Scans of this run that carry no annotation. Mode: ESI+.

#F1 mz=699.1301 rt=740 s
158.9642 16
217.1076 6
226.9507 100
227.9546 21
288.9651 6
294.9350 9
311.2906 15
362.9261 27
377.9401 7
430.9116 87
489.4526 7
498.9018 15
503.3742 9
507.1316 7
544.3308 6
560.4098 6
561.1119 6
565.1400 6
566.8865 42
568.6414 6
585.5544 5
606.9584 6
634.8717 11
635.4858 6
649.6705 6
653.1446 6
658.5057 7
666.9077 7
669.9529 6
695.5369 9
696.4963 9

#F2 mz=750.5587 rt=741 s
54.9763 8
135.0075 9
147.9443 8
158.9640 7
226.9516 38
227.9548 7
280.1847 7
289.1558 6
362.9247 18
374.1676 8
404.7666 7
430.9069 11
466.5311 11
496.5641 7
516.1994 7
516.7512 7
547.2760 8
613.3758 7
621.9515 6
653.3214 8
663.4969 7
685.4276 21
693.3455 11
693.6964 11
695.3397 7
702.8687 7
703.8120 7
705.4230 9
709.3796 100
710.3809 33
711.3862 51
712.3895 22
715.5436 6
746.8527 13
747.8631 10
748.5410 10

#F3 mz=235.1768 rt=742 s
59.9194 30
102.0927 30
122.0575 100
193.0303 30
233.1185 40

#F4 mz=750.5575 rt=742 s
158.9610 8
213.0345 5
226.9510 15
241.2705 6
268.9640 5
333.9461 4
340.0321 4
362.9339 6
393.2433 4
394.8905 4
430.9188 5
466.5539 4
498.5438 4
520.5625 5
582.9162 6
599.7072 5
631.4566 4
637.4515 4
663.9788 5
679.4045 6
685.4343 7
687.4472 5
693.3484 5
694.3989 4
695.3378 4
700.7901 5
705.0319 5
705.9146 5
709.3801 100
710.3788 48
711.3785 20
712.3816 14
714.3831 5
746.6639 4
747.5320 5
747.8640 4

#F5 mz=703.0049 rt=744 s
138.1441 3
158.9628 25
193.8126 3
211.2221 3
226.9501 57
226.9994 3
227.0983 3
227.9507 9
235.1331 3
250.1813 2
294.9354 5
326.3084 3
362.9255 39
363.9358 4
430.9135 100
430.9998 3
431.9158 7
432.9199 5
466.5303 5
494.5641 3
498.9018 23
531.1974 2
566.8867 24
567.8983 6
567.9741 3
568.8929 3
569.4103 3
634.8749 13
669.9832 2
698.9948 4
699.4921 4
699.8600 3
699.9799 5
700.4882 3
700.5263 5
701.4108 6

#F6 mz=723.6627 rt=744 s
134.9976 3
167.1399 3
172.1149 3
185.1137 3
226.9472 6
243.8542 3
276.9882 4
344.1934 3
362.9260 6
378.9078 3
383.1729 3
388.8499 3
420.8559 3
421.1417 3
430.9189 6
467.2784 3
467.5323 4
468.5483 3
473.3462 3
522.4142 3
556.8492 3
577.6836 3
592.7936 3
658.4341 4
674.9221 3
678.0224 3
685.4327 100
685.6671 3
685.7390 3
686.4381 58
686.6262 4
687.4343 10
720.5014 4
720.8241 5
721.0497 3
721.4600 11

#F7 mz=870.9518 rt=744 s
156.1360 10
158.9655 18
211.8443 11
226.9491 100
237.1085 8
256.9688 10
277.1766 10
295.1920 8
311.1290 10
321.2096 14
362.9232 22
363.9361 10
407.2869 9
415.3221 8
418.8049 9
429.1180 8
430.9164 42
433.9173 17
495.5557 8
498.8947 16
506.5625 8
566.8971 34
567.8980 13
585.4579 8
614.9610 9
619.9255 9
634.8754 8
645.4692 8
701.5035 9
702.8690 17
703.8668 8
704.8491 8
732.9450 8
802.7903 9
805.6096 10
838.9040 8

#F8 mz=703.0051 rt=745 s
158.9617 35
176.2019 3
226.9494 68
227.9495 5
277.1467 3
294.9352 11
295.9407 3
336.1660 3
345.1644 3
348.0913 3
361.2034 3
362.9224 26
363.9288 3
366.9154 3
430.9127 100
431.9140 12
432.9186 3
432.9594 3
466.5509 4
498.9023 15
499.9052 5
500.8983 4
537.9276 3
565.0111 3
566.8873 14
567.8931 4
632.5732 4
633.5176 6
634.8718 10
663.4453 4
698.9946 4
699.5011 5
699.9746 3
700.5441 5
701.4071 10
701.4754 3

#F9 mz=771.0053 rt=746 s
108.0822 6
158.9631 25
222.9755 5
226.9496 100
227.9515 7
242.9328 6
243.1739 7
264.1282 4
277.1349 4
277.1900 5
294.9409 12
295.1575 6
336.9803 4
362.9254 28
363.9345 7
364.2768 5
372.2395 4
427.7253 4
429.7856 5
430.9146 87
431.9176 8
432.9209 7
446.9716 4
498.8978 81
499.8950 10
566.8887 65
567.8845 5
568.8912 6
601.1716 4
634.8715 46
635.8783 5
661.0146 5
702.8676 25
725.2872 5
756.5671 4
768.5413 5

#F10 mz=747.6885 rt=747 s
132.9866 7
158.9608 8
212.2324 7
226.9473 13
235.1024 8
242.9195 14
247.1278 10
294.9388 7
304.1099 8
347.2048 7
349.2323 8
362.9337 10
405.0085 7
420.8922 9
437.3850 7
457.2365 7
463.2903 8
466.5556 8
487.3454 7
494.4085 7
520.3735 7
540.8813 8
584.7930 7
588.4850 9
646.5186 8
663.4573 8
669.4422 7
693.6086 11
709.3792 100
710.3780 24
711.3757 14
712.3845 14
713.4385 7
744.8229 11
745.4057 12
745.5215 8

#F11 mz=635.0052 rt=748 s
109.1012 7
158.9617 73
162.9448 6
216.9258 5
226.9514 100
227.9539 12
228.2364 6
228.9593 6
230.8896 6
249.9233 5
251.1423 5
271.8458 5
294.9381 9
314.2680 6
336.9442 6
341.3713 6
362.9227 55
363.9280 14
364.9302 8
430.9100 40
431.9153 10
432.9128 9
437.1526 6
498.9002 9
499.9200 6
564.4730 6
566.4606 5
566.8962 10
567.8919 5
592.4219 5
631.4268 5
631.4892 6
632.4344 5
632.5937 7
633.4145 28
633.5004 6

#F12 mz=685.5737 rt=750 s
135.0040 27
146.1127 32
158.9639 30
216.9147 28
226.9535 100
242.8461 25
298.9176 34
311.1935 30
314.2935 25
343.1246 29
349.2449 25
352.9064 27
416.1429 25
429.3460 27
430.2115 23
430.9136 24
432.2172 18
466.5703 32
527.4081 26
544.4065 27
549.4000 26
620.7501 27
642.5704 27
668.5698 32
683.2732 26
683.6130 31

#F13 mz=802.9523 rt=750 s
118.9116 9
136.1137 10
146.1164 9
158.9635 46
160.9724 9
222.0977 11
226.9524 100
302.2089 9
322.2029 11
349.1928 8
357.1434 8
362.9249 33
377.2103 12
392.2803 9
409.1496 10
414.2898 8
430.9130 31
445.2921 15
445.3383 11
446.3216 9
487.3737 11
489.3482 13
498.8964 25
528.3088 10
553.9150 11
557.3768 9
562.3633 9
566.8866 20
579.1259 10
603.4254 11
669.2029 10
673.4622 17
675.4908 10
701.4985 10
740.4008 10
800.5872 10

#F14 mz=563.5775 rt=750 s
116.0322 5
158.9638 41
226.9514 100
227.9643 5
284.2963 9
294.9386 28
295.9353 6
305.8940 5
357.1450 11
357.8997 6
362.9273 65
363.0835 8
363.9252 15
391.3035 6
420.8897 5
425.8748 4
430.9138 52
430.9886 5
431.9220 4
447.8995 5
461.2598 6
467.5509 5
498.8935 7
500.8962 6
510.5445 6
522.5568 5
523.4051 6
560.5298 9
561.3445 4
561.3898 5
561.4976 4

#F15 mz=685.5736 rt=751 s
121.1507 5
146.1443 10
158.9957 5
226.9964 15
320.0381 5
367.1492 6
420.9575 4
431.0019 6
456.9254 4
479.2016 5
480.9983 4
502.5656 4
538.9752 4
540.9962 4
557.4788 6
586.4680 6
632.4424 6
650.5887 5
670.9131 5
675.3796 5
682.0732 5
683.4516 4
683.5890 4
683.6710 7
685.5703 100

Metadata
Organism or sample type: Cyanobacteria
Mass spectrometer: maXis
Preparation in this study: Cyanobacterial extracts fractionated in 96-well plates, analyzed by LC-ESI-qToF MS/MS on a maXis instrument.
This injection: method: LC-ESI-qToF MS/MS, maXis
Project: Cyanobacteria
